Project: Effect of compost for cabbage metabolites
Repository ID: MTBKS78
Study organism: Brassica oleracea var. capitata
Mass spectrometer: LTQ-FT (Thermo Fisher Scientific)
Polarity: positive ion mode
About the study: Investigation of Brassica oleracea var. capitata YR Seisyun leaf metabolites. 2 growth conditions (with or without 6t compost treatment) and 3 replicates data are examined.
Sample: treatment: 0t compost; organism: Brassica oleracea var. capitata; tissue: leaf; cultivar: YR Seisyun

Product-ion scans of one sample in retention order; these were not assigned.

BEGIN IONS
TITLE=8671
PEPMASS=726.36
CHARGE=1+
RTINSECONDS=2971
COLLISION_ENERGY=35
271.09 18
401.28 17
469.39 19
596.57 29
601.29 14
609.51 28
613.42 100
627.41 18
693.31 15
708.14 14
END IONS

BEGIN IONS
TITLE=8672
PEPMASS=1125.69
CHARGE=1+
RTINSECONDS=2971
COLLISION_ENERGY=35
995.69 7
996.63 3
1038.66 3
1039.68 2
1066.58 100
1067.63 60
1096.60 4
1097.66 2
1106.67 22
1107.74 16
END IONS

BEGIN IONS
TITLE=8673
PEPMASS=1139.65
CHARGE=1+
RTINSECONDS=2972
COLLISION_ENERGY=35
1010.54 4
1053.58 3
1081.60 100
1111.63 3
1121.64 37
END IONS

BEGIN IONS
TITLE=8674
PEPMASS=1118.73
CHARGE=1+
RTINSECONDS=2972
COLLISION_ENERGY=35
628.31 40
650.66 34
877.32 63
930.58 32
962.79 39
1007.58 50
1008.99 39
1075.85 37
1090.78 55
1091.78 100
END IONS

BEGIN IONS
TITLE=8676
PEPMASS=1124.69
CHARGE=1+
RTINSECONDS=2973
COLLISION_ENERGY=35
994.61 5
995.58 7
1037.67 3
1038.69 3
1065.63 72
1066.62 100
1095.67 4
1096.63 3
1105.65 15
1106.62 25
END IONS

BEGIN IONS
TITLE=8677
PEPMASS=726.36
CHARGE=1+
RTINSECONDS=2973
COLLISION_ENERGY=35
595.76 35
596.41 100
608.26 20
609.20 32
612.87 25
613.49 65
614.35 13
627.32 24
707.30 45
708.11 90
END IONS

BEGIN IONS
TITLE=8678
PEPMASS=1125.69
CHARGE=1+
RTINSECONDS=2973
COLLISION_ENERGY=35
995.70 5
996.71 6
1039.70 3
1066.05 10
1066.73 73
1067.65 100
1096.73 3
1097.70 3
1106.68 17
1107.70 26
END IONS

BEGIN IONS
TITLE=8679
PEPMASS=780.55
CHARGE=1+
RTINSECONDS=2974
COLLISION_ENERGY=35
442.82 36
500.36 100
502.44 37
518.26 48
520.91 28
697.56 38
721.65 40
734.44 31
744.66 40
762.54 59
END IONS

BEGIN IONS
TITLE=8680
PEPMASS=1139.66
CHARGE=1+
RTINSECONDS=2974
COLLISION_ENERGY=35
1010.52 3
1053.56 3
1081.56 100
1111.55 2
1121.63 37
END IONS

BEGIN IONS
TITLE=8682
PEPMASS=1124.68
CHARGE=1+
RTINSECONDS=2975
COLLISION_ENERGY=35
994.56 7
995.61 6
1037.72 4
1038.76 4
1065.66 100
1066.65 89
1095.64 3
1096.62 3
1105.63 23
1106.60 21
END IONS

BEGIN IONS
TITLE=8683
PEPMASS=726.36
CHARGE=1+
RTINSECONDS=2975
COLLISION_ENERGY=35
595.28 5
596.42 100
597.62 7
608.27 32
609.36 13
613.38 15
614.23 5
627.42 7
707.61 21
708.33 56
END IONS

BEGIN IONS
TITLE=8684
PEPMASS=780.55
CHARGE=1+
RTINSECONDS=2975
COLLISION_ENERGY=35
373.19 66
463.97 81
502.08 48
504.73 42
518.29 80
520.35 100
587.52 55
595.44 46
682.37 37
697.52 39
END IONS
